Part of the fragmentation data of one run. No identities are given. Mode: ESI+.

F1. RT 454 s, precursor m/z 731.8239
| m/z | rel. int. |
|---|---|
| 89.0286 | 3 |
| 99.0500 | 5 |
| 117.0626 | 5 |
| 157.1018 | 4 |
| 177.0953 | 4 |
| 186.1036 | 6 |
| 225.0165 | 7 |
| 273.1564 | 3 |
| 296.1407 | 4 |
| 349.1732 | 4 |
| 365.0948 | 8 |
| 389.2387 | 4 |
| 447.2886 | 4 |
| 448.2934 | 4 |
| 476.2744 | 4 |
| 505.3349 | 5 |
| 527.1653 | 6 |
| 563.3710 | 4 |
| 621.4031 | 3 |
| 679.4488 | 5 |
| 687.4420 | 6 |
| 728.4708 | 6 |
| 729.4774 | 5 |
| 729.5542 | 7 |
| 729.5998 | 5 |
| 729.9764 | 5 |
| 730.2358 | 3 |
| 731.8215 | 100 |

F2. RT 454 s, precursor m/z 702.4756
| m/z | rel. int. |
|---|---|
| 115.0477 | 4 |
| 117.0644 | 4 |
| 118.0637 | 4 |
| 123.0155 | 3 |
| 157.0838 | 4 |
| 165.0789 | 4 |
| 175.1107 | 6 |
| 186.1024 | 3 |
| 233.1612 | 5 |
| 273.1753 | 5 |
| 291.2083 | 3 |
| 365.0960 | 34 |
| 371.2305 | 3 |
| 403.2324 | 4 |
| 438.7794 | 3 |
| 505.3296 | 3 |
| 540.8530 | 3 |
| 663.4547 | 4 |
| 679.4664 | 3 |
| 682.6957 | 3 |
| 698.9945 | 7 |
| 699.4105 | 8 |
| 699.4951 | 11 |
| 699.5946 | 4 |
| 699.9974 | 4 |
| 700.4177 | 8 |
| 700.4921 | 6 |
| 702.4713 | 100 |

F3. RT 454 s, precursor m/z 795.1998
| m/z | rel. int. |
|---|---|
| 87.0134 | 7 |
| 99.0534 | 9 |
| 117.0652 | 10 |
| 151.0586 | 5 |
| 157.0974 | 5 |
| 175.1118 | 10 |
| 186.1047 | 4 |
| 195.0901 | 6 |
| 197.0959 | 5 |
| 244.1513 | 6 |
| 305.1447 | 6 |
| 365.1006 | 16 |
| 366.1012 | 4 |
| 380.2319 | 5 |
| 461.2820 | 5 |
| 477.2901 | 5 |
| 513.3144 | 4 |
| 536.3501 | 4 |
| 592.8799 | 5 |
| 621.4283 | 5 |
| 639.3994 | 4 |
| 712.6288 | 4 |
| 716.9630 | 5 |
| 773.5219 | 4 |
| 792.2043 | 5 |
| 792.2690 | 4 |
| 793.2125 | 4 |
| 795.2000 | 100 |

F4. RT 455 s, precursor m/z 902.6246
| m/z | rel. int. |
|---|---|
| 99.0500 | 4 |
| 101.0692 | 2 |
| 115.0475 | 2 |
| 117.0656 | 4 |
| 157.0788 | 4 |
| 157.0980 | 3 |
| 175.1118 | 2 |
| 186.1029 | 5 |
| 233.1598 | 8 |
| 331.2148 | 2 |
| 339.1218 | 2 |
| 365.0993 | 3 |
| 389.2203 | 2 |
| 445.2775 | 2 |
| 447.2944 | 3 |
| 457.0879 | 2 |
| 505.3322 | 2 |
| 563.3781 | 2 |
| 621.4099 | 3 |
| 637.3949 | 2 |
| 679.4651 | 2 |
| 689.2130 | 2 |
| 737.5032 | 2 |
| 795.5505 | 2 |
| 796.5536 | 3 |
| 853.5995 | 2 |
| 902.6256 | 100 |

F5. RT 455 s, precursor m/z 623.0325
| m/z | rel. int. |
|---|---|
| 267.9257 | 3 |
| 269.9246 | 5 |
| 289.9292 | 8 |
| 290.9164 | 4 |
| 291.9210 | 5 |
| 331.9462 | 6 |
| 351.9470 | 7 |
| 353.9489 | 4 |
| 365.0989 | 5 |
| 393.9619 | 15 |
| 413.9717 | 9 |
| 415.9630 | 10 |
| 416.9546 | 3 |
| 455.9834 | 10 |
| 457.9772 | 5 |
| 475.9890 | 15 |
| 477.9847 | 35 |
| 478.9836 | 3 |
| 540.0021 | 76 |
| 541.0056 | 8 |
| 558.0162 | 24 |
| 559.0155 | 3 |
| 621.4075 | 6 |
| 623.0303 | 100 |

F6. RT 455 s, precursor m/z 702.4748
| m/z | rel. int. |
|---|---|
| 80.9994 | 5 |
| 117.0674 | 5 |
| 137.0825 | 4 |
| 157.0985 | 4 |
| 175.1146 | 8 |
| 180.0845 | 5 |
| 186.1042 | 4 |
| 205.1078 | 3 |
| 244.1487 | 6 |
| 273.1743 | 3 |
| 365.0965 | 38 |
| 389.2429 | 3 |
| 409.2570 | 4 |
| 447.2871 | 5 |
| 461.7847 | 4 |
| 468.8084 | 3 |
| 497.3122 | 4 |
| 505.3313 | 6 |
| 607.3964 | 3 |
| 611.4030 | 5 |
| 621.4209 | 5 |
| 698.9888 | 6 |
| 699.3542 | 5 |
| 699.4100 | 11 |
| 699.5004 | 8 |
| 700.4156 | 11 |
| 700.5639 | 4 |
| 702.4717 | 100 |

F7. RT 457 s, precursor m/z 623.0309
| m/z | rel. int. |
|---|---|
| 289.9310 | 4 |
| 292.9140 | 4 |
| 329.9469 | 5 |
| 331.9413 | 7 |
| 351.9504 | 6 |
| 365.0931 | 4 |
| 373.9562 | 4 |
| 393.9632 | 18 |
| 413.9691 | 16 |
| 415.9662 | 10 |
| 455.9852 | 16 |
| 475.9901 | 14 |
| 477.9837 | 25 |
| 540.0042 | 77 |
| 541.0047 | 12 |
| 558.0171 | 30 |
| 559.0180 | 4 |
| 621.4003 | 4 |
| 623.0333 | 100 |

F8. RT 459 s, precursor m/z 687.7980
| m/z | rel. int. |
|---|---|
| 99.0523 | 3 |
| 117.0634 | 3 |
| 132.0772 | 6 |
| 157.0985 | 6 |
| 175.1171 | 4 |
| 207.0077 | 3 |
| 217.0617 | 4 |
| 313.1873 | 4 |
| 319.2129 | 3 |
| 326.7593 | 3 |
| 329.1448 | 3 |
| 347.0800 | 6 |
| 365.0971 | 15 |
| 381.2356 | 4 |
| 409.2606 | 3 |
| 410.2495 | 3 |
| 447.2970 | 4 |
| 491.3214 | 3 |
| 505.3379 | 4 |
| 527.1541 | 5 |
| 584.3826 | 4 |
| 665.4406 | 3 |
| 679.4629 | 3 |
| 684.4398 | 9 |
| 685.4376 | 68 |
| 685.5536 | 5 |
| 686.2023 | 9 |
| 687.7964 | 100 |

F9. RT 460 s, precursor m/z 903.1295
| m/z | rel. int. |
|---|---|
| 80.9999 | 1 |
| 99.0520 | 3 |
| 115.0516 | 2 |
| 117.0648 | 3 |
| 157.0802 | 2 |
| 157.0984 | 2 |
| 175.1115 | 2 |
| 186.1020 | 3 |
| 215.1414 | 1 |
| 233.1623 | 1 |
| 235.1527 | 1 |
| 273.1685 | 1 |
| 365.1011 | 2 |
| 389.2481 | 2 |
| 447.2824 | 2 |
| 448.2892 | 1 |
| 484.1511 | 1 |
| 505.3369 | 1 |
| 563.3734 | 1 |
| 621.4293 | 1 |
| 677.4505 | 1 |
| 679.4624 | 1 |
| 737.4929 | 3 |
| 738.5127 | 2 |
| 900.1556 | 2 |
| 900.6580 | 1 |
| 901.6182 | 4 |
| 903.1298 | 100 |

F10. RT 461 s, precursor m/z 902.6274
| m/z | rel. int. |
|---|---|
| 87.0142 | 1 |
| 99.0519 | 2 |
| 101.0688 | 1 |
| 115.0485 | 2 |
| 117.0640 | 5 |
| 157.0840 | 2 |
| 175.1127 | 5 |
| 186.1018 | 5 |
| 215.1238 | 2 |
| 233.1601 | 2 |
| 244.1489 | 1 |
| 273.1765 | 1 |
| 291.2050 | 1 |
| 313.1944 | 2 |
| 365.0992 | 2 |
| 389.2381 | 1 |
| 447.2867 | 4 |
| 505.3264 | 3 |
| 563.3771 | 3 |
| 621.4108 | 2 |
| 679.4573 | 2 |
| 737.4995 | 1 |
| 738.5023 | 2 |
| 795.5479 | 2 |
| 796.5476 | 1 |
| 853.5955 | 1 |
| 854.5979 | 1 |
| 902.6274 | 100 |

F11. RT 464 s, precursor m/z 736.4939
| m/z | rel. int. |
|---|---|
| 115.0521 | 5 |
| 117.0656 | 5 |
| 133.0630 | 5 |
| 157.0810 | 7 |
| 173.0786 | 6 |
| 175.1114 | 5 |
| 186.1026 | 5 |
| 215.1496 | 4 |
| 250.2889 | 4 |
| 331.1979 | 4 |
| 365.0972 | 8 |
| 389.2419 | 4 |
| 396.2314 | 4 |
| 409.2505 | 4 |
| 421.2322 | 5 |
| 431.2650 | 4 |
| 447.2785 | 5 |
| 454.2849 | 5 |
| 479.2753 | 4 |
| 482.3080 | 4 |
| 512.8191 | 4 |
| 527.1555 | 4 |
| 733.4738 | 8 |
| 733.5452 | 10 |
| 733.7235 | 11 |
| 733.9813 | 4 |
| 734.5379 | 5 |
| 736.4983 | 100 |

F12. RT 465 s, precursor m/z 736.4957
| m/z | rel. int. |
|---|---|
| 115.0462 | 3 |
| 166.0667 | 3 |
| 175.1132 | 4 |
| 215.1456 | 4 |
| 323.1352 | 3 |
| 365.1023 | 7 |
| 409.2561 | 4 |
| 409.7641 | 4 |
| 437.7894 | 3 |
| 438.2776 | 3 |
| 445.2651 | 3 |
| 505.3371 | 4 |
| 512.3163 | 3 |
| 527.1597 | 3 |
| 541.8487 | 4 |
| 570.3800 | 3 |
| 571.3589 | 3 |
| 591.3624 | 3 |
| 598.3631 | 3 |
| 621.4152 | 3 |
| 665.4507 | 3 |
| 679.4573 | 3 |
| 733.5547 | 5 |
| 733.7336 | 7 |
| 733.9844 | 4 |
| 734.4902 | 4 |
| 734.5550 | 4 |
| 736.4944 | 100 |

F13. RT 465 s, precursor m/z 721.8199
| m/z | rel. int. |
|---|---|
| 115.0481 | 6 |
| 117.0644 | 7 |
| 133.0641 | 3 |
| 157.0806 | 5 |
| 175.1157 | 6 |
| 215.1271 | 4 |
| 221.1201 | 3 |
| 233.1576 | 4 |
| 313.1861 | 4 |
| 322.1848 | 3 |
| 365.0949 | 9 |
| 369.1827 | 3 |
| 377.2211 | 3 |
| 379.2399 | 4 |
| 447.2877 | 3 |
| 493.2865 | 3 |
| 548.3404 | 3 |
| 551.3270 | 5 |
| 593.3884 | 3 |
| 607.4126 | 3 |
| 647.4268 | 3 |
| 663.4480 | 4 |
| 664.4547 | 3 |
| 685.4358 | 10 |
| 718.9589 | 3 |
| 719.2185 | 6 |
| 719.4637 | 6 |
| 721.8183 | 100 |

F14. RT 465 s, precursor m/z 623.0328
| m/z | rel. int. |
|---|---|
| 289.9288 | 6 |
| 291.9257 | 4 |
| 331.9407 | 7 |
| 351.9511 | 7 |
| 365.0935 | 5 |
| 393.9654 | 18 |
| 413.9707 | 8 |
| 415.9688 | 10 |
| 455.9799 | 13 |
| 475.9827 | 10 |
| 477.9833 | 24 |
| 478.9866 | 4 |
| 540.0051 | 69 |
| 541.0031 | 5 |
| 558.0121 | 21 |
| 559.0169 | 6 |
| 559.0544 | 4 |
| 620.4423 | 5 |
| 621.4050 | 6 |
| 623.0285 | 100 |

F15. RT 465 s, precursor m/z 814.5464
| m/z | rel. int. |
|---|---|
| 99.0515 | 7 |
| 115.0517 | 6 |
| 117.0627 | 9 |
| 175.1138 | 6 |
| 229.7897 | 4 |
| 365.0932 | 8 |
| 447.2893 | 8 |
| 453.2871 | 4 |
| 463.2888 | 5 |
| 484.2987 | 6 |
| 505.3324 | 9 |
| 513.3257 | 4 |
| 527.1613 | 6 |
| 539.2978 | 4 |
| 542.8286 | 6 |
| 603.4059 | 5 |
| 716.9611 | 5 |
| 737.4996 | 4 |
| 795.1970 | 4 |
| 811.5229 | 5 |
| 811.5950 | 7 |
| 814.5433 | 100 |

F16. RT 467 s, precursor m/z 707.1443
| m/z | rel. int. |
|---|---|
| 117.0687 | 3 |
| 131.0473 | 2 |
| 133.0619 | 3 |
| 157.1006 | 3 |
| 165.0729 | 3 |
| 175.1110 | 4 |
| 351.1717 | 3 |
| 352.2014 | 3 |
| 365.0979 | 28 |
| 366.0971 | 5 |
| 381.2312 | 3 |
| 409.2648 | 4 |
| 437.1810 | 2 |
| 468.2980 | 5 |
| 495.2562 | 4 |
| 507.3206 | 3 |
| 551.3264 | 7 |
| 552.3408 | 4 |
| 607.3837 | 8 |
| 608.3927 | 5 |
| 663.4539 | 9 |
| 664.4529 | 8 |
| 679.4691 | 4 |
| 704.5466 | 4 |
| 705.3919 | 2 |
| 705.4821 | 5 |
| 705.5669 | 3 |
| 707.1447 | 100 |

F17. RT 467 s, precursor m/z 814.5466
| m/z | rel. int. |
|---|---|
| 81.0003 | 4 |
| 87.0171 | 6 |
| 99.0518 | 5 |
| 115.0482 | 7 |
| 117.0665 | 16 |
| 151.0618 | 5 |
| 157.0995 | 6 |
| 175.1151 | 5 |
| 179.1012 | 6 |
| 186.1024 | 9 |
| 188.0827 | 9 |
| 195.0929 | 6 |
| 233.1599 | 11 |
| 349.2589 | 5 |
| 365.0974 | 14 |
| 375.2068 | 6 |
| 426.2573 | 5 |
| 447.2813 | 8 |
| 498.3016 | 5 |
| 505.3212 | 9 |
| 513.3080 | 8 |
| 527.1600 | 5 |
| 527.3235 | 4 |
| 614.3997 | 5 |
| 622.4245 | 5 |
| 695.4532 | 5 |
| 811.5757 | 6 |
| 814.5484 | 100 |

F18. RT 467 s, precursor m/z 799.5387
| m/z | rel. int. |
|---|---|
| 86.0700 | 5 |
| 99.0519 | 12 |
| 115.0472 | 7 |
| 117.0661 | 22 |
| 119.0581 | 5 |
| 157.0993 | 10 |
| 175.1126 | 12 |
| 177.0943 | 6 |
| 233.1066 | 5 |
| 273.1730 | 6 |
| 343.2040 | 5 |
| 365.0942 | 13 |
| 432.2564 | 5 |
| 476.2903 | 7 |
| 498.2997 | 8 |
| 504.8304 | 5 |
| 520.3197 | 6 |
| 527.3337 | 5 |
| 575.3398 | 5 |
| 579.3705 | 5 |
| 667.4276 | 9 |
| 694.4200 | 6 |
| 741.4603 | 6 |
| 796.3972 | 5 |
| 796.9644 | 5 |
| 797.5317 | 5 |
| 797.6303 | 7 |
| 799.5350 | 100 |

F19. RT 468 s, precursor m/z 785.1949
| m/z | rel. int. |
|---|---|
| 118.0615 | 4 |
| 124.0610 | 6 |
| 133.0616 | 6 |
| 157.0983 | 5 |
| 175.1123 | 9 |
| 206.1212 | 4 |
| 217.1060 | 3 |
| 330.1879 | 4 |
| 345.6961 | 3 |
| 365.1013 | 5 |
| 410.2540 | 5 |
| 424.2483 | 3 |
| 437.1931 | 4 |
| 451.2783 | 3 |
| 453.3051 | 3 |
| 475.2999 | 5 |
| 497.8039 | 4 |
| 498.8019 | 5 |
| 505.3300 | 4 |
| 518.8287 | 4 |
| 643.4076 | 4 |
| 723.4608 | 3 |
| 757.5090 | 3 |
| 762.4016 | 3 |
| 764.9109 | 3 |
| 768.5458 | 3 |
| 781.5239 | 5 |
| 785.1963 | 100 |

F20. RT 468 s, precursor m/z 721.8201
| m/z | rel. int. |
|---|---|
| 133.0616 | 4 |
| 157.0806 | 4 |
| 157.0986 | 4 |
| 233.1559 | 5 |
| 255.1432 | 6 |
| 273.1733 | 4 |
| 345.1954 | 4 |
| 365.0991 | 8 |
| 380.2390 | 5 |
| 389.2456 | 3 |
| 445.2668 | 4 |
| 447.2913 | 3 |
| 497.3040 | 5 |
| 519.3292 | 6 |
| 527.1559 | 4 |
| 548.8601 | 4 |
| 551.3290 | 6 |
| 601.8849 | 4 |
| 606.3843 | 4 |
| 607.3925 | 11 |
| 625.5226 | 4 |
| 663.4510 | 7 |
| 685.4429 | 13 |
| 690.8240 | 4 |
| 719.2238 | 5 |
| 719.4224 | 4 |
| 719.4639 | 7 |
| 721.8218 | 100 |

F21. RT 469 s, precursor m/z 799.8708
| m/z | rel. int. |
|---|---|
| 99.0512 | 7 |
| 100.0562 | 5 |
| 115.0461 | 6 |
| 117.0643 | 8 |
| 132.0751 | 7 |
| 157.0995 | 5 |
| 175.1120 | 13 |
| 215.1279 | 8 |
| 246.1286 | 4 |
| 277.1843 | 5 |
| 315.1672 | 4 |
| 360.2460 | 5 |
| 365.0963 | 20 |
| 405.2168 | 6 |
| 447.2907 | 6 |
| 475.2922 | 5 |
| 483.3015 | 4 |
| 491.3039 | 11 |
| 505.3259 | 10 |
| 556.3467 | 5 |
| 607.3936 | 5 |
| 637.3583 | 5 |
| 644.9116 | 5 |
| 723.4896 | 5 |
| 752.5001 | 6 |
| 795.5508 | 5 |
| 797.4392 | 4 |
| 799.8680 | 100 |

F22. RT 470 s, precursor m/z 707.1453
| m/z | rel. int. |
|---|---|
| 99.0526 | 6 |
| 115.0482 | 4 |
| 133.0609 | 6 |
| 139.0524 | 4 |
| 197.0894 | 5 |
| 215.1266 | 6 |
| 313.1928 | 5 |
| 352.2004 | 4 |
| 365.0972 | 31 |
| 381.2225 | 4 |
| 383.2060 | 3 |
| 424.8334 | 4 |
| 447.2948 | 8 |
| 469.2962 | 4 |
| 495.2611 | 9 |
| 497.8188 | 3 |
| 526.3314 | 3 |
| 551.3293 | 16 |
| 552.3396 | 4 |
| 607.3924 | 19 |
| 608.3954 | 4 |
| 663.4534 | 17 |
| 664.4576 | 11 |
| 704.4237 | 4 |
| 705.3411 | 4 |
| 705.3826 | 3 |
| 705.4824 | 10 |
| 707.1440 | 100 |

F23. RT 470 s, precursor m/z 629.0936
| m/z | rel. int. |
|---|---|
| 176.0467 | 3 |
| 186.1039 | 3 |
| 205.0654 | 2 |
| 217.0642 | 3 |
| 311.1613 | 3 |
| 329.1461 | 2 |
| 351.2174 | 2 |
| 355.0609 | 3 |
| 365.0989 | 11 |
| 380.2311 | 4 |
| 389.2424 | 8 |
| 409.2602 | 4 |
| 438.2770 | 4 |
| 447.2874 | 2 |
| 467.3039 | 3 |
| 496.3161 | 3 |
| 505.3250 | 4 |
| 583.3977 | 3 |
| 626.4016 | 4 |
| 627.3236 | 3 |
| 627.4990 | 2 |
| 627.5454 | 2 |
| 629.0940 | 100 |

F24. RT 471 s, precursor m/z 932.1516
| m/z | rel. int. |
|---|---|
| 99.0514 | 2 |
| 115.0518 | 2 |
| 117.0654 | 4 |
| 157.0817 | 2 |
| 157.0986 | 3 |
| 175.1147 | 4 |
| 177.1025 | 2 |
| 186.1042 | 3 |
| 215.1330 | 2 |
| 216.1487 | 2 |
| 233.1562 | 2 |
| 244.1508 | 2 |
| 302.6978 | 2 |
| 365.0974 | 2 |
| 389.2386 | 2 |
| 394.3981 | 2 |
| 423.0573 | 1 |
| 447.2885 | 2 |
| 505.3367 | 4 |
| 563.3791 | 3 |
| 621.4176 | 2 |
| 677.4565 | 1 |
| 679.4551 | 2 |
| 737.4969 | 2 |
| 738.5070 | 2 |
| 912.6334 | 2 |
| 930.6288 | 2 |
| 932.1525 | 100 |

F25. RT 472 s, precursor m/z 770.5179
| m/z | rel. int. |
|---|---|
| 99.0495 | 3 |
| 108.0564 | 3 |
| 118.0583 | 3 |
| 133.0601 | 5 |
| 157.0812 | 3 |
| 157.1009 | 6 |
| 172.0813 | 3 |
| 186.1055 | 3 |
| 233.1586 | 4 |
| 329.1790 | 3 |
| 365.0970 | 7 |
| 371.2230 | 3 |
| 374.2160 | 3 |
| 390.2281 | 3 |
| 447.2764 | 3 |
| 467.8136 | 3 |
| 468.7914 | 3 |
| 505.3264 | 5 |
| 527.1583 | 2 |
| 563.3564 | 3 |
| 679.4321 | 3 |
| 680.4606 | 3 |
| 689.2065 | 5 |
| 737.4973 | 4 |
| 766.7383 | 3 |
| 767.4777 | 4 |
| 767.6191 | 3 |
| 770.5212 | 100 |

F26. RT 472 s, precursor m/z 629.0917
| m/z | rel. int. |
|---|---|
| 82.9136 | 2 |
| 157.0821 | 2 |
| 181.0643 | 3 |
| 186.1053 | 3 |
| 197.0990 | 3 |
| 206.1214 | 3 |
| 239.1055 | 3 |
| 310.3051 | 2 |
| 335.2107 | 3 |
| 351.2140 | 2 |
| 365.0971 | 15 |
| 366.1116 | 2 |
| 380.2383 | 3 |
| 389.2398 | 3 |
| 447.2844 | 4 |
| 455.7836 | 2 |
| 496.3375 | 2 |
| 505.3414 | 2 |
| 530.3727 | 3 |
| 554.8655 | 2 |
| 583.9158 | 2 |
| 586.4421 | 3 |
| 621.4238 | 3 |
| 627.3135 | 3 |
| 627.3553 | 2 |
| 627.5619 | 3 |
| 629.0924 | 100 |

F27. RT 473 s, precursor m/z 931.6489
| m/z | rel. int. |
|---|---|
| 81.0009 | 3 |
| 99.0536 | 2 |
| 101.0684 | 1 |
| 115.0491 | 2 |
| 117.0645 | 7 |
| 157.0823 | 2 |
| 157.0979 | 2 |
| 175.1123 | 5 |
| 186.1048 | 3 |
| 197.0909 | 1 |
| 215.1302 | 1 |
| 233.1564 | 2 |
| 302.1916 | 2 |
| 365.0994 | 2 |
| 366.1019 | 2 |
| 389.2415 | 2 |
| 419.1605 | 1 |
| 423.0556 | 2 |
| 447.2852 | 5 |
| 563.3786 | 1 |
| 679.4636 | 3 |
| 737.5077 | 1 |
| 795.5593 | 4 |
| 853.5792 | 2 |
| 907.9310 | 1 |
| 927.6055 | 2 |
| 929.6839 | 2 |
| 931.6490 | 100 |

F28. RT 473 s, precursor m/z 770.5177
| m/z | rel. int. |
|---|---|
| 99.0512 | 5 |
| 115.0487 | 4 |
| 117.0647 | 5 |
| 133.0605 | 4 |
| 144.0540 | 6 |
| 166.0654 | 3 |
| 186.1048 | 6 |
| 301.1404 | 3 |
| 301.9579 | 3 |
| 313.1875 | 4 |
| 365.0984 | 11 |
| 433.2640 | 5 |
| 447.2817 | 5 |
| 454.2729 | 3 |
| 476.2923 | 3 |
| 476.7960 | 4 |
| 496.8204 | 6 |
| 505.3228 | 3 |
| 563.3571 | 5 |
| 650.4210 | 4 |
| 651.4216 | 3 |
| 679.4400 | 4 |
| 680.4598 | 4 |
| 689.2074 | 4 |
| 755.4716 | 4 |
| 767.3702 | 5 |
| 767.7557 | 3 |
| 770.5192 | 100 |

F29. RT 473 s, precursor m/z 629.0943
| m/z | rel. int. |
|---|---|
| 133.0599 | 2 |
| 157.0790 | 3 |
| 175.1084 | 3 |
| 176.9903 | 3 |
| 177.0940 | 3 |
| 237.0980 | 3 |
| 311.1348 | 3 |
| 365.0967 | 12 |
| 389.2414 | 6 |
| 395.2409 | 3 |
| 409.2560 | 3 |
| 447.2867 | 3 |
| 496.3439 | 3 |
| 496.8383 | 3 |
| 505.3279 | 4 |
| 525.8478 | 3 |
| 530.3701 | 4 |
| 567.1942 | 4 |
| 576.3634 | 2 |
| 586.4393 | 4 |
| 621.4163 | 4 |
| 626.2790 | 4 |
| 627.2760 | 2 |
| 627.3273 | 5 |
| 627.4114 | 2 |
| 627.4806 | 3 |
| 627.5275 | 3 |
| 629.0929 | 100 |

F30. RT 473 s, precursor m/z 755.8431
| m/z | rel. int. |
|---|---|
| 99.0519 | 6 |
| 117.0646 | 5 |
| 157.0809 | 5 |
| 157.1018 | 6 |
| 175.1100 | 4 |
| 177.0923 | 3 |
| 244.1489 | 4 |
| 313.1934 | 4 |
| 365.0975 | 17 |
| 371.2278 | 3 |
| 381.1133 | 4 |
| 388.2282 | 4 |
| 389.2478 | 3 |
| 402.2544 | 3 |
| 409.7637 | 4 |
| 447.3055 | 3 |
| 454.2791 | 4 |
| 461.7785 | 3 |
| 505.3459 | 4 |
| 527.1580 | 6 |
| 541.3453 | 6 |
| 565.3386 | 3 |
| 651.4481 | 3 |
| 689.2046 | 6 |
| 737.5034 | 5 |
| 752.4750 | 3 |
| 753.5319 | 4 |
| 755.8423 | 100 |

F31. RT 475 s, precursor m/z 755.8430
| m/z | rel. int. |
|---|---|
| 99.0528 | 5 |
| 117.0659 | 4 |
| 157.1025 | 4 |
| 175.1147 | 6 |
| 215.1272 | 4 |
| 216.1222 | 3 |
| 233.1588 | 3 |
| 281.1232 | 3 |
| 365.0992 | 7 |
| 371.2340 | 3 |
| 372.2254 | 3 |
| 374.7704 | 3 |
| 381.2259 | 3 |
| 389.2395 | 4 |
| 414.2268 | 3 |
| 425.7614 | 3 |
| 438.2787 | 3 |
| 461.7958 | 3 |
| 490.3056 | 3 |
| 504.3370 | 3 |
| 518.8262 | 3 |
| 527.1592 | 8 |
| 541.3375 | 3 |
| 599.3815 | 3 |
| 711.1846 | 3 |
| 753.4140 | 3 |
| 753.4873 | 3 |
| 755.8448 | 100 |

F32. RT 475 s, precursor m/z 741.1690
| m/z | rel. int. |
|---|---|
| 99.0519 | 3 |
| 117.0643 | 4 |
| 151.0619 | 5 |
| 157.1028 | 3 |
| 179.0941 | 4 |
| 267.1626 | 3 |
| 279.1073 | 3 |
| 318.0177 | 3 |
| 365.0981 | 12 |
| 381.2508 | 2 |
| 403.2373 | 4 |
| 410.2517 | 3 |
| 439.2711 | 4 |
| 491.3152 | 3 |
| 497.3112 | 5 |
| 519.3273 | 4 |
| 547.3628 | 3 |
| 555.8532 | 3 |
| 563.3788 | 3 |
| 577.3767 | 3 |
| 593.3845 | 3 |
| 606.4012 | 4 |
| 609.3920 | 3 |
| 623.3928 | 3 |
| 681.4932 | 3 |
| 739.3518 | 3 |
| 739.4154 | 3 |
| 741.1671 | 100 |

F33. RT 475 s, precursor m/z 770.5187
| m/z | rel. int. |
|---|---|
| 117.0638 | 5 |
| 175.1142 | 5 |
| 184.9621 | 4 |
| 195.0933 | 5 |
| 215.1285 | 5 |
| 233.1617 | 4 |
| 331.1881 | 4 |
| 350.1735 | 4 |
| 365.1004 | 10 |
| 389.2448 | 5 |
| 417.2591 | 5 |
| 437.1947 | 4 |
| 447.2848 | 8 |
| 483.2986 | 4 |
| 491.3287 | 4 |
| 505.3188 | 6 |
| 512.3287 | 4 |
| 534.8420 | 5 |
| 563.3723 | 6 |
| 621.4022 | 4 |
| 622.4256 | 5 |
| 651.4253 | 5 |
| 654.4078 | 4 |
| 665.4335 | 5 |
| 679.4600 | 7 |
| 737.5034 | 6 |
| 767.5129 | 7 |
| 770.5191 | 100 |

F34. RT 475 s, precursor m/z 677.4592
| m/z | rel. int. |
|---|---|
| 74.0662 | 3 |
| 99.0508 | 4 |
| 115.0506 | 4 |
| 157.0810 | 4 |
| 175.1123 | 5 |
| 177.0939 | 4 |
| 181.0672 | 4 |
| 184.9607 | 4 |
| 186.1071 | 4 |
| 187.0162 | 4 |
| 244.1467 | 6 |
| 291.2213 | 5 |
| 329.1471 | 4 |
| 365.0927 | 12 |
| 409.2047 | 3 |
| 409.2488 | 3 |
| 447.2912 | 7 |
| 453.3004 | 6 |
| 477.2996 | 5 |
| 482.8092 | 5 |
| 548.3729 | 4 |
| 665.4494 | 4 |
| 674.9351 | 7 |
| 675.1966 | 8 |
| 675.3324 | 4 |
| 675.4438 | 10 |
| 675.5800 | 4 |
| 677.4568 | 100 |

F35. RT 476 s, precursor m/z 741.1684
| m/z | rel. int. |
|---|---|
| 87.0175 | 4 |
| 99.0517 | 6 |
| 123.0125 | 3 |
| 175.1122 | 6 |
| 233.1568 | 6 |
| 342.2118 | 3 |
| 365.0994 | 5 |
| 371.2331 | 3 |
| 389.2425 | 5 |
| 396.0223 | 3 |
| 438.2766 | 3 |
| 447.2843 | 3 |
| 461.2876 | 3 |
| 490.3066 | 5 |
| 510.3235 | 3 |
| 526.3317 | 3 |
| 548.3569 | 3 |
| 570.3383 | 3 |
| 621.4278 | 4 |
| 641.9253 | 3 |
| 664.4414 | 4 |
| 737.5092 | 4 |
| 737.9878 | 4 |
| 738.4695 | 3 |
| 739.3022 | 4 |
| 739.4085 | 3 |
| 739.4872 | 3 |
| 741.1675 | 100 |

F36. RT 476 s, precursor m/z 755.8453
| m/z | rel. int. |
|---|---|
| 99.0529 | 4 |
| 117.0624 | 6 |
| 157.0984 | 5 |
| 175.1146 | 4 |
| 233.1575 | 2 |
| 239.1213 | 3 |
| 273.1736 | 4 |
| 313.1932 | 3 |
| 363.1941 | 2 |
| 365.0989 | 11 |
| 365.2120 | 2 |
| 367.2118 | 3 |
| 425.2555 | 6 |
| 453.2823 | 3 |
| 483.3080 | 3 |
| 493.3024 | 2 |
| 599.5108 | 3 |
| 665.4380 | 2 |
| 679.4660 | 4 |
| 686.9632 | 2 |
| 689.2155 | 4 |
| 711.4601 | 3 |
| 737.5010 | 3 |
| 744.5034 | 3 |
| 752.4885 | 3 |
| 752.5364 | 3 |
| 753.4777 | 3 |
| 755.8434 | 100 |

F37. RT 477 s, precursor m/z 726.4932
| m/z | rel. int. |
|---|---|
| 133.0609 | 4 |
| 175.1129 | 4 |
| 213.9869 | 5 |
| 233.1565 | 5 |
| 309.1572 | 6 |
| 365.0968 | 12 |
| 419.2433 | 4 |
| 437.1892 | 4 |
| 447.2772 | 4 |
| 451.2018 | 4 |
| 453.2917 | 4 |
| 489.3248 | 3 |
| 551.3182 | 4 |
| 567.3140 | 5 |
| 570.3557 | 4 |
| 607.3888 | 5 |
| 609.4013 | 3 |
| 623.3834 | 11 |
| 624.3889 | 5 |
| 665.4505 | 5 |
| 678.4446 | 3 |
| 685.4393 | 42 |
| 686.4442 | 19 |
| 687.4519 | 4 |
| 722.9756 | 11 |
| 723.2213 | 4 |
| 723.4873 | 9 |
| 726.4902 | 100 |

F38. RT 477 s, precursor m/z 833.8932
| m/z | rel. int. |
|---|---|
| 80.9996 | 4 |
| 117.0633 | 4 |
| 132.0766 | 5 |
| 133.0595 | 3 |
| 157.1020 | 6 |
| 173.0865 | 4 |
| 175.1148 | 5 |
| 197.0610 | 3 |
| 365.0941 | 10 |
| 375.2309 | 3 |
| 389.2287 | 3 |
| 519.3495 | 4 |
| 533.8578 | 5 |
| 564.3741 | 4 |
| 658.9177 | 4 |
| 781.5098 | 3 |
| 831.4957 | 5 |
| 833.8958 | 100 |

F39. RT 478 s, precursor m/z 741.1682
| m/z | rel. int. |
|---|---|
| 81.0011 | 3 |
| 115.0491 | 3 |
| 117.0659 | 7 |
| 133.0623 | 3 |
| 175.1092 | 3 |
| 177.0951 | 4 |
| 186.1037 | 3 |
| 206.1225 | 3 |
| 341.0162 | 3 |
| 345.1942 | 3 |
| 351.2152 | 3 |
| 365.0930 | 6 |
| 403.2443 | 4 |
| 409.2399 | 3 |
| 424.2687 | 2 |
| 447.2879 | 2 |
| 461.2846 | 2 |
| 491.3239 | 3 |
| 519.3325 | 4 |
| 563.3761 | 3 |
| 621.4188 | 3 |
| 624.3987 | 3 |
| 680.4464 | 2 |
| 737.4866 | 7 |
| 738.4856 | 3 |
| 739.3862 | 3 |
| 739.5159 | 3 |
| 741.1681 | 100 |

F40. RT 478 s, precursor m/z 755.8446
| m/z | rel. int. |
|---|---|
| 87.0140 | 4 |
| 115.0484 | 6 |
| 117.0619 | 4 |
| 175.1147 | 4 |
| 202.1019 | 4 |
| 244.1499 | 7 |
| 365.0970 | 11 |
| 371.2300 | 4 |
| 389.2361 | 6 |
| 438.2796 | 4 |
| 447.2875 | 4 |
| 454.2799 | 6 |
| 467.3046 | 4 |
| 487.3159 | 4 |
| 495.2191 | 3 |
| 511.3358 | 4 |
| 512.3176 | 5 |
| 527.1570 | 7 |
| 541.3430 | 3 |
| 600.3870 | 4 |
| 601.5016 | 4 |
| 606.3935 | 4 |
| 689.2003 | 7 |
| 737.1612 | 4 |
| 737.5012 | 6 |
| 753.4935 | 4 |
| 753.5872 | 5 |
| 755.8445 | 100 |

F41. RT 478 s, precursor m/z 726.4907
| m/z | rel. int. |
|---|---|
| 117.0658 | 5 |
| 149.0730 | 5 |
| 186.1042 | 6 |
| 233.1549 | 4 |
| 366.0970 | 3 |
| 375.2321 | 5 |
| 387.0895 | 4 |
| 389.2437 | 4 |
| 447.2873 | 6 |
| 467.2864 | 7 |
| 505.3189 | 4 |
| 512.2562 | 4 |
| 527.1578 | 6 |
| 549.3415 | 4 |
| 555.3622 | 4 |
| 567.3112 | 4 |
| 568.3226 | 4 |
| 612.4140 | 4 |
| 623.3880 | 18 |
| 624.3945 | 9 |
| 663.4566 | 5 |
| 679.4448 | 6 |
| 685.4385 | 40 |
| 686.4427 | 16 |
| 687.4546 | 4 |
| 722.9725 | 5 |
| 723.4758 | 8 |
| 726.4916 | 100 |

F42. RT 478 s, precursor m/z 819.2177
| m/z | rel. int. |
|---|---|
| 87.0151 | 3 |
| 89.0286 | 4 |
| 93.9147 | 3 |
| 99.0525 | 5 |
| 115.0508 | 3 |
| 133.0617 | 4 |
| 186.1071 | 4 |
| 233.1587 | 4 |
| 360.2073 | 3 |
| 365.0977 | 8 |
| 377.1944 | 4 |
| 462.2746 | 4 |
| 469.2853 | 3 |
| 492.7864 | 3 |
| 505.3357 | 3 |
| 519.8277 | 3 |
| 607.3943 | 3 |
| 639.3975 | 3 |
| 665.4324 | 4 |
| 741.4715 | 3 |
| 785.4874 | 4 |
| 808.0820 | 3 |
| 815.6935 | 4 |
| 816.6014 | 3 |
| 817.5160 | 3 |
| 817.5816 | 5 |
| 817.6882 | 3 |
| 819.2196 | 100 |

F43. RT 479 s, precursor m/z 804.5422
| m/z | rel. int. |
|---|---|
| 115.0478 | 4 |
| 117.0655 | 5 |
| 133.0598 | 6 |
| 137.0320 | 4 |
| 151.0691 | 4 |
| 157.0981 | 5 |
| 175.1132 | 4 |
| 253.0866 | 3 |
| 273.1845 | 6 |
| 316.1743 | 3 |
| 365.0890 | 8 |
| 389.2216 | 3 |
| 403.2489 | 3 |
| 461.2867 | 3 |
| 505.3378 | 5 |
| 519.8369 | 4 |
| 520.3101 | 4 |
| 652.4352 | 3 |
| 687.4495 | 4 |
| 689.2042 | 4 |
| 698.6755 | 4 |
| 737.5076 | 4 |
| 740.6876 | 4 |
| 756.1882 | 4 |
| 798.5144 | 4 |
| 801.6028 | 4 |
| 801.7018 | 6 |
| 804.5452 | 100 |

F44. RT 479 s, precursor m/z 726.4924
| m/z | rel. int. |
|---|---|
| 99.0523 | 4 |
| 117.0640 | 7 |
| 133.0611 | 5 |
| 149.0729 | 8 |
| 194.0992 | 4 |
| 359.2117 | 4 |
| 365.0909 | 4 |
| 380.2366 | 4 |
| 419.2261 | 4 |
| 437.1835 | 4 |
| 439.2768 | 6 |
| 455.1998 | 4 |
| 468.2915 | 7 |
| 475.2891 | 5 |
| 505.3348 | 4 |
| 551.3462 | 4 |
| 567.3182 | 11 |
| 568.3278 | 5 |
| 623.3875 | 36 |
| 624.3845 | 13 |
| 679.4642 | 9 |
| 680.4616 | 5 |
| 685.4374 | 23 |
| 686.4383 | 18 |
| 687.4382 | 6 |
| 722.9858 | 5 |
| 723.4876 | 5 |
| 726.4930 | 100 |

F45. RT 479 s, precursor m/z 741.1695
| m/z | rel. int. |
|---|---|
| 81.0398 | 3 |
| 115.0488 | 4 |
| 117.0645 | 6 |
| 157.0995 | 3 |
| 175.1094 | 5 |
| 186.1022 | 6 |
| 371.2326 | 3 |
| 380.2295 | 3 |
| 400.2550 | 3 |
| 409.7645 | 4 |
| 439.2742 | 3 |
| 447.2781 | 4 |
| 490.8110 | 4 |
| 519.3432 | 6 |
| 532.3324 | 3 |
| 567.3181 | 3 |
| 577.8815 | 3 |
| 584.3819 | 5 |
| 623.3704 | 3 |
| 679.4766 | 3 |
| 680.4631 | 3 |
| 737.4982 | 5 |
| 737.7343 | 5 |
| 738.5121 | 4 |
| 739.3395 | 3 |
| 739.3894 | 3 |
| 739.4376 | 4 |
| 741.1669 | 100 |

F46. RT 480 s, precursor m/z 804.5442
| m/z | rel. int. |
|---|---|
| 99.0503 | 6 |
| 115.0495 | 5 |
| 117.0648 | 5 |
| 124.0616 | 6 |
| 132.0761 | 8 |
| 151.0622 | 5 |
| 157.0821 | 7 |
| 157.0996 | 10 |
| 197.0953 | 6 |
| 260.1434 | 4 |
| 342.2083 | 4 |
| 347.0874 | 4 |
| 365.0914 | 12 |
| 389.2428 | 7 |
| 417.2534 | 7 |
| 447.2693 | 4 |
| 461.2707 | 5 |
| 461.7827 | 5 |
| 527.1619 | 4 |
| 624.3806 | 4 |
| 663.4520 | 4 |
| 701.4730 | 5 |
| 736.9931 | 5 |
| 737.5033 | 5 |
| 767.5197 | 8 |
| 801.6401 | 4 |
| 802.5717 | 9 |
| 804.5419 | 100 |

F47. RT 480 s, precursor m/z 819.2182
| m/z | rel. int. |
|---|---|
| 87.0135 | 4 |
| 99.0518 | 7 |
| 115.0493 | 5 |
| 117.0643 | 6 |
| 118.0588 | 4 |
| 157.1064 | 4 |
| 159.1185 | 4 |
| 166.0696 | 5 |
| 175.1094 | 3 |
| 177.0941 | 6 |
| 179.0951 | 4 |
| 311.1392 | 4 |
| 313.1902 | 5 |
| 365.0996 | 10 |
| 371.2299 | 5 |
| 380.2371 | 4 |
| 389.2376 | 5 |
| 429.2838 | 3 |
| 445.2737 | 5 |
| 490.3026 | 4 |
| 521.3220 | 5 |
| 527.1617 | 5 |
| 563.3690 | 4 |
| 730.9789 | 5 |
| 737.5148 | 4 |
| 815.7224 | 5 |
| 817.4155 | 5 |
| 819.2180 | 100 |

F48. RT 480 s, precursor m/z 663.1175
| m/z | rel. int. |
|---|---|
| 99.0515 | 4 |
| 133.0650 | 4 |
| 175.1129 | 11 |
| 176.0389 | 3 |
| 177.0929 | 3 |
| 192.9844 | 3 |
| 242.9129 | 4 |
| 266.1645 | 3 |
| 313.1854 | 3 |
| 365.0976 | 12 |
| 366.0932 | 3 |
| 409.2646 | 6 |
| 433.2674 | 6 |
| 447.2855 | 4 |
| 460.2871 | 4 |
| 467.3052 | 4 |
| 491.2740 | 5 |
| 491.3104 | 4 |
| 495.2610 | 8 |
| 525.3395 | 5 |
| 527.1558 | 6 |
| 549.3546 | 4 |
| 551.3340 | 5 |
| 607.4113 | 4 |
| 661.4686 | 9 |
| 663.1187 | 100 |

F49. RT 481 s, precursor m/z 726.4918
| m/z | rel. int. |
|---|---|
| 99.0535 | 3 |
| 117.0664 | 4 |
| 149.0740 | 5 |
| 235.1415 | 2 |
| 365.0934 | 5 |
| 381.2341 | 4 |
| 388.2341 | 3 |
| 409.7606 | 3 |
| 410.2383 | 3 |
| 410.7462 | 2 |
| 445.2754 | 3 |
| 446.2911 | 2 |
| 505.3363 | 3 |
| 552.3256 | 4 |
| 555.3611 | 3 |
| 567.3246 | 4 |
| 607.3996 | 4 |
| 623.3964 | 7 |
| 624.3798 | 2 |
| 663.4520 | 2 |
| 664.4600 | 2 |
| 681.4391 | 4 |
| 685.4362 | 30 |
| 686.4391 | 15 |
| 723.3488 | 3 |
| 723.4884 | 4 |
| 724.4740 | 3 |
| 726.4895 | 100 |

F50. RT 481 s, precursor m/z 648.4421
| m/z | rel. int. |
|---|---|
| 117.0648 | 3 |
| 157.0803 | 3 |
| 162.0241 | 2 |
| 175.1154 | 3 |
| 186.0979 | 2 |
| 186.9786 | 3 |
| 215.1284 | 4 |
| 233.1101 | 2 |
| 313.1848 | 2 |
| 321.2325 | 2 |
| 331.1989 | 2 |
| 341.1440 | 2 |
| 365.0998 | 8 |
| 366.0901 | 2 |
| 437.7709 | 2 |
| 467.3073 | 2 |
| 505.3270 | 3 |
| 563.3715 | 2 |
| 584.8910 | 2 |
| 591.3065 | 2 |
| 621.4167 | 3 |
| 645.4316 | 3 |
| 645.4868 | 9 |
| 645.5491 | 5 |
| 645.6824 | 2 |
| 646.4073 | 3 |
| 646.4984 | 4 |
| 648.4406 | 100 |

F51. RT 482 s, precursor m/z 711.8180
| m/z | rel. int. |
|---|---|
| 99.0499 | 3 |
| 157.0799 | 4 |
| 175.1123 | 4 |
| 195.1123 | 4 |
| 233.1631 | 3 |
| 359.2144 | 3 |
| 361.2134 | 4 |
| 365.0983 | 9 |
| 380.2436 | 4 |
| 389.2416 | 4 |
| 402.2481 | 3 |
| 446.2858 | 6 |
| 466.2986 | 3 |
| 495.2557 | 6 |
| 527.2324 | 3 |
| 533.3483 | 5 |
| 551.3250 | 6 |
| 552.3334 | 4 |
| 607.3940 | 15 |
| 608.3922 | 7 |
| 609.3998 | 4 |
| 621.4161 | 3 |
| 637.4258 | 3 |
| 663.4548 | 6 |
| 664.4567 | 13 |
| 665.4636 | 3 |
| 709.4563 | 5 |
| 711.8149 | 100 |

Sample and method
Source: Amycolatopsis sp. AA4
Instrument: impact HD
Preparation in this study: Culture on ISP2 agar 4 days, extracted with 50% MeOH/water, freeze-dried and resuspended; UltiMate 3000 UPLC, Kinetex 1.7 um C18 column, Bruker Maxis Impact Q-TOF, ESI positive.
Time: 4 days
Extract: 50% methanol in water
Strain: AA4
Genome: CP024894
Method: C18 reversed phase, positive ESI, Q-TOF (impact HD)
Medium: ISP2 agar
Study: Amycolatopsis sp AA4 - small dataset
Tags: Amycolatopsis, Actinobacteria
MassIVE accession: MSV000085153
